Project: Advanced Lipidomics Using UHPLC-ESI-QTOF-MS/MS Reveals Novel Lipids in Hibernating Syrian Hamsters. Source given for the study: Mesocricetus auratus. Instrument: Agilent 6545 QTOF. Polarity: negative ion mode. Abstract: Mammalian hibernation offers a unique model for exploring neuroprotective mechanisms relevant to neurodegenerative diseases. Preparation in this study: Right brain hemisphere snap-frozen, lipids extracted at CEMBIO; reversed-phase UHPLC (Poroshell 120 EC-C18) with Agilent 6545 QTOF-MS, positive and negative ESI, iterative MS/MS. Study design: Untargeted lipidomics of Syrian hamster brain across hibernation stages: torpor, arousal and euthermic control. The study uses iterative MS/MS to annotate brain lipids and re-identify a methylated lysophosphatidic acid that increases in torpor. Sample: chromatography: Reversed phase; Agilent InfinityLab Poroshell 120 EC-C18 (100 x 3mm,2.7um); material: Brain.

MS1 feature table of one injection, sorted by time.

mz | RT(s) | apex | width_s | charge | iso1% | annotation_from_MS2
780.635 | 691 | 4.0e3 | 6 | 1 | 44 |
718.538 | 691 | 3.8e3 | 5 | 1 | 46 |
846.624 | 691 | 1.9e5 | 7 | 1 | 50 | C46H89NO10P-
650.573 | 691 | 1.3e5 | 5 | 1 | 40 | C38H73NO3 [M+CH3COO]-
906.635 | 691 | 6.0e4 | 5 | 1 | 53 |
1010.628 | 691 | 1.2e4 | 8 | 1 | 56 |
653.547 | 691 | 9.1e3 | 6 | 1 | 36 |
816.576 | 691 | 6.8e3 | 17 | 1 | 52 |
704.544 | 691 | 5.9e3 | 6 | 1 | 41 |
590.551 | 691 | 4.2e3 | 5 | 1 | 44 |
1092.631 | 691 | 4.1e3 | 9 | 1 | 61 |
529.462 | 692 | 1.6e4 | 5 | 1 | 36 |
626.528 | 692 | 4.4e3 | 6 | - | - |
842.592 | 693 | 5.0e3 | 18 | 1 | 52 |
872.639 | 694 | 8.0e3 | 6 | - | - |
676.586 | 694 | 3.8e3 | 5 | 1 | 49 |
772.631 | 695 | 9.5e4 | 4 | 1 | 44 |
832.652 | 695 | 2.6e4 | 4 | 1 | 46 | C44H87NO9 [M+CH3COO]-
423.420 | 695 | 9.9e3 | 9 | 1 | 29 |
886.623 | 695 | 6.0e3 | 4 | 1 | 51 |
835.626 | 696 | 2.6e4 | 4 | 1 | 51 |
808.607 | 696 | 2.5e4 | 4 | 1 | 44 |
914.654 | 696 | 6.8e3 | 4 | 1 | 58 |
744.555 | 696 | 7.0e4 | 4 | 1 | 39 |
775.596 | 696 | 1.9e4 | 4 | 1 | 40 |
826.557 | 696 | 1.2e4 | 4 | 1 | 47 |
858.665 | 696 | 8.9e3 | 4 | 1 | 51 |
851.592 | 696 | 7.2e3 | 4 | - | - |
908.560 | 696 | 4.6e3 | 5 | 1 | 57 |
890.641 | 697 | 2.3e5 | 4 | 1 | 53 |
798.646 | 697 | 3.0e4 | 4 | 1 | 47 | C46H88NO9-
861.641 | 697 | 1.0e4 | 9 | - | - |
834.623 | 697 | 1.0e4 | 5 | - | - |
916.655 | 697 | 8.0e3 | 4 | 1 | 54 |
972.641 | 697 | 5.7e3 | 4 | 1 | 50 |
459.326 | 697 | 5.4e3 | 28 | 1 | 38 |
877.608 | 697 | 4.1e3 | 4 | 1 | 57 |
626.573 | 698 | 6.2e4 | 4 | 1 | 38 | C38H76NO5-
770.570 | 698 | 1.3e4 | 5 | 1 | 45 |
78.966 | 698 | 6.4e3 | 143 | - | - |
629.547 | 698 | 6.2e3 | 4 | 1 | 42 |
283.264 | 698 | 1.2e5 | 30 | - | - |
866.672 | 698 | 1.6e4 | 4 | 1 | 52 |
820.608 | 698 | 1.2e4 | 4 | 1 | 45 |
869.648 | 698 | 6.9e3 | 4 | - | - |
842.624 | 698 | 4.7e3 | 4 | 1 | 76 |
852.647 | 698 | 4.3e3 | 4 | 1 | 56 |
752.559 | 698 | 3.9e3 | 6 | 1 | 48 |
806.651 | 698 | 3.8e3 | 4 | 1 | 48 |
926.652 | 698 | 3.8e3 | 4 | 1 | 50 |
810.647 | 699 | 8.7e4 | 4 | 1 | 47 |
784.631 | 699 | 3.9e4 | 4 | 1 | 47 | C45H86NO9-
873.642 | 699 | 2.9e4 | 4 | 1 | 45 |
870.665 | 699 | 2.0e4 | 4 | 1 | 49 |
848.626 | 699 | 1.7e4 | 4 | 1 | 33 |
256.236 | 699 | 1.1e4 | 421 | - | - |
844.649 | 699 | 8.6e3 | 4 | - | - |
924.638 | 699 | 4.4e3 | 4 | 1 | 52 |
801.609 | 700 | 3.0e4 | 5 | 1 | 46 |
804.583 | 700 | 9.9e3 | 4 | 1 | 44 |
465.307 | 700 | 8.8e3 | 38 | - | - |
952.669 | 700 | 5.9e3 | 5 | 1 | 54 |
908.650 | 701 | 5.9e4 | 4 | 1 | 46 |
284.267 | 701 | 1.9e4 | 30 | 1 | 13 |
777.565 | 701 | 5.7e3 | 5 | - | - |
255.233 | 701 | 6.9e4 | 421 | - | - |
98.972 | 701 | 2.6e4 | 144 | - | - |
61.989 | 702 | 5.6e3 | 16 | - | - |
816.657 | 703 | 7.3e4 | 4 | 1 | 47 |
638.573 | 703 | 5.4e4 | 4 | 1 | 40 |
819.635 | 703 | 3.3e4 | 4 | 1 | 48 |
792.612 | 703 | 2.4e4 | 3 | 1 | 39 |
756.635 | 703 | 1.4e4 | 5 | 1 | 47 |
623.573 | 703 | 1.4e4 | 5 | 1 | 43 |
641.547 | 703 | 1.2e4 | 4 | 1 | 39 |
824.661 | 703 | 9.2e3 | 5 | 1 | 44 |
898.659 | 703 | 5.8e3 | 5 | 1 | 62 |
614.528 | 703 | 4.5e3 | 4 | 1 | 39 |
842.670 | 704 | 1.6e4 | 5 | 1 | 53 |
845.652 | 704 | 6.8e3 | 8 | - | - |
920.649 | 704 | 4.8e3 | 4 | 1 | 54 |
892.656 | 704 | 1.1e5 | 3 | 1 | 48 |
407.281 | 704 | 8.4e3 | 45 | - | - |
974.656 | 704 | 3.9e3 | 3 | 1 | 58 |
817.604 | 705 | 1.8e4 | 4 | - | - |
820.580 | 705 | 6.3e3 | 4 | 1 | 49 |
854.672 | 706 | 1.3e4 | 4 | 1 | 55 | C49H92NO10-
857.650 | 706 | 5.0e3 | 3 | - | - |
529.464 | 707 | 1.2e6 | 5 | 1 | 34 |
778.577 | 707 | 2.9e4 | 4 | 1 | 46 |
843.620 | 707 | 2.0e4 | 4 | 1 | 50 |
141.017 | 707 | 1.6e4 | 14 | - | - |
860.578 | 707 | 5.8e3 | 4 | 1 | 52 |
830.627 | 707 | 5.3e3 | 6 | 1 | 67 |
819.577 | 707 | 4.8e3 | 4 | - | - |
118.924 | 707 | 4.5e3 | 16 | - | - |
904.654 | 707 | 3.8e3 | 3 | 1 | 51 |
702.544 | 708 | 6.6e3 | 4 | - | - |
664.588 | 708 | 6.2e3 | 4 | 1 | 41 | C41H78NO5-
868.686 | 708 | 4.3e3 | 4 | 1 | 64 |
467.303 | 709 | 4.3e4 | 41 | - | - |
409.277 | 709 | 1.8e4 | 140 | 1 | 30 |
822.622 | 709 | 8.1e3 | 3 | - | - |
849.641 | 709 | 7.8e3 | 3 | 1 | 55 |
892.565 | 709 | 7.2e3 | 4 | 1 | 56 |
728.561 | 710 | 1.5e5 | 4 | 1 | 43 | C41H80NO7P [M-H]-
810.563 | 710 | 2.0e4 | 3 | 1 | 49 |
786.646 | 710 | 1.8e4 | 3 | 1 | 49 |
727.551 | 710 | 1.7e4 | 3 | - | - |
812.661 | 710 | 9.4e3 | 3 | 1 | 48 |
544.509 | 710 | 4.9e3 | 3 | 1 | 50 |
824.664 | 711 | 1.3e6 | 4 | 1 | 53 | C48H91NO9 [M-H]-
798.648 | 711 | 7.0e5 | 4 | 1 | 49 | C46H88NO9-
884.685 | 711 | 3.1e5 | 4 | 1 | 51 |
887.660 | 711 | 1.6e5 | 4 | 1 | 53 |
858.669 | 711 | 1.6e5 | 4 | 1 | 52 |
861.643 | 711 | 1.3e5 | 5 | 1 | 57 |
1554.229 | 711 | 4.3e4 | 2 | 1 | 102 |
834.623 | 711 | 3.9e4 | 5 | 1 | 44 |
754.575 | 711 | 3.7e4 | 6 | 1 | 44 | C43H82NO7P [M-H]-
1624.315 | 711 | 3.0e4 | 3 | 1 | 102 |
938.655 | 711 | 2.9e4 | 4 | 1 | 50 |
940.669 | 711 | 2.7e4 | 5 | 1 | 46 |
627.520 | 711 | 2.3e4 | 4 | 1 | 40 |
1650.330 | 711 | 2.1e4 | 3 | 1 | 108 |
1528.212 | 711 | 1.8e4 | 2 | 1 | 100 |
912.638 | 711 | 1.4e4 | 5 | 1 | 53 |
1580.243 | 711 | 1.2e4 | 3 | 1 | 111 |
984.644 | 711 | 9.2e3 | 5 | 1 | 69 |
956.614 | 711 | 7.9e3 | 4 | 1 | 66 |
1598.298 | 711 | 7.3e3 | 3 | 1 | 104 |
958.626 | 711 | 6.8e3 | 4 | 1 | 51 |
1108.932 | 711 | 5.4e3 | 4 | 1 | 61 |
930.596 | 711 | 3.8e3 | 4 | 1 | 72 |
860.643 | 711 | 8.0e4 | 5 | - | - |
966.686 | 712 | 4.0e4 | 4 | 1 | 56 |
906.664 | 712 | 1.7e4 | 5 | 1 | 56 |
880.649 | 712 | 8.6e3 | 6 | 1 | 52 |
836.578 | 712 | 4.5e3 | 7 | 1 | 55 |
988.666 | 712 | 4.5e3 | 5 | 1 | 55 |
1022.672 | 712 | 4.1e3 | 5 | 1 | 51 |
653.537 | 713 | 2.4e5 | 4 | 1 | 41 |
59.014 | 713 | 1.8e4 | 5 | - | - |
468.305 | 713 | 1.3e4 | 46 | 1 | 34 |
281.248 | 713 | 9.6e3 | 15 | 1 | 21 |
527.482 | 713 | 9.4e3 | 4 | 1 | 42 |
521.368 | 713 | 8.3e3 | 31 | 1 | 41 |
1048.688 | 713 | 8.2e3 | 5 | 1 | 48 |
507.354 | 713 | 5.1e3 | 30 | 1 | 42 |
277.184 | 713 | 4.5e3 | 274 | - | - |
756.583 | 713 | 4.4e3 | 7 | 1 | 28 |
832.642 | 713 | 4.1e3 | 5 | 1 | 61 |
1070.669 | 713 | 4.0e3 | 4 | 1 | 57 |
479.323 | 714 | 6.3e4 | 24 | 1 | 32 |
437.436 | 714 | 9.9e3 | 5 | 1 | 31 |
629.491 | 714 | 4.2e3 | 3 | 1 | 40 |
652.590 | 714 | 7.4e5 | 3 | 1 | 43 |
703.553 | 714 | 1.6e5 | 4 | 1 | 44 |
579.394 | 714 | 2.9e4 | 21 | 1 | 38 |
656.565 | 714 | 2.5e4 | 2 | 1 | 20 |
628.543 | 714 | 2.3e4 | 2 | 1 | 40 |
592.567 | 714 | 2.2e4 | 3 | 1 | 40 |
706.560 | 714 | 2.1e4 | 3 | 1 | 41 |
876.838 | 714 | 4.8e3 | 3 | 1 | 59 |
678.604 | 715 | 1.0e5 | 4 | 1 | 46 | C42H80NO5-
679.552 | 715 | 3.1e4 | 4 | 1 | 35 |
681.575 | 715 | 6.9e3 | 5 | 1 | 47 |
868.690 | 715 | 7.8e5 | 3 | 1 | 54 | C48H91NO8 [M+CH3COO]-
808.668 | 715 | 1.7e5 | 3 | 1 | 52 |
871.683 | 715 | 1.5e5 | 3 | - | - |
844.645 | 715 | 6.7e4 | 4 | 1 | 62 |
842.673 | 715 | 6.1e4 | 3 | 1 | 50 | C48H92NO10-
950.691 | 715 | 5.3e4 | 3 | 1 | 48 |
922.659 | 715 | 2.2e4 | 3 | 1 | 53 |
782.651 | 715 | 1.2e4 | 3 | 1 | 52 |
1032.693 | 715 | 9.9e3 | 4 | 1 | 60 |
1618.338 | 715 | 4.9e3 | 2 | 1 | 109 |
818.627 | 715 | 4.7e3 | 4 | 1 | 50 |
940.619 | 715 | 4.1e3 | 4 | 1 | 67 |
953.694 | 716 | 1.5e4 | 3 | - | - |
481.323 | 716 | 7.8e3 | 27 | - | - |
968.651 | 716 | 5.3e3 | 4 | 1 | 75 |
1035.696 | 716 | 4.2e3 | 4 | - | - |
527.447 | 717 | 1.7e4 | 4 | 1 | 38 |
800.663 | 718 | 5.7e5 | 3 | 1 | 50 |
826.679 | 718 | 2.1e5 | 3 | 1 | 53 | C48H92NO9-
860.684 | 718 | 1.6e5 | 3 | 1 | 53 | C48H94NO11-
863.659 | 718 | 1.1e5 | 3 | 1 | 49 |
704.620 | 718 | 1.0e5 | 3 | 1 | 45 |
886.699 | 718 | 6.1e4 | 3 | 1 | 49 | C50H96NO11-
836.639 | 718 | 5.7e4 | 3 | 1 | 47 |
942.686 | 718 | 3.6e4 | 3 | 1 | 53 |
889.674 | 718 | 3.3e4 | 3 | 1 | 52 |
914.654 | 718 | 1.8e4 | 3 | 1 | 44 |
968.701 | 718 | 1.3e4 | 3 | 1 | 58 |
882.664 | 718 | 1.1e4 | 3 | 1 | 53 |
839.641 | 718 | 9.1e3 | 4 | 1 | 28 |
772.586 | 718 | 7.4e3 | 4 | 1 | 48 |
707.595 | 718 | 6.9e3 | 3 | 1 | 50 |
940.670 | 718 | 6.7e3 | 4 | - | - |
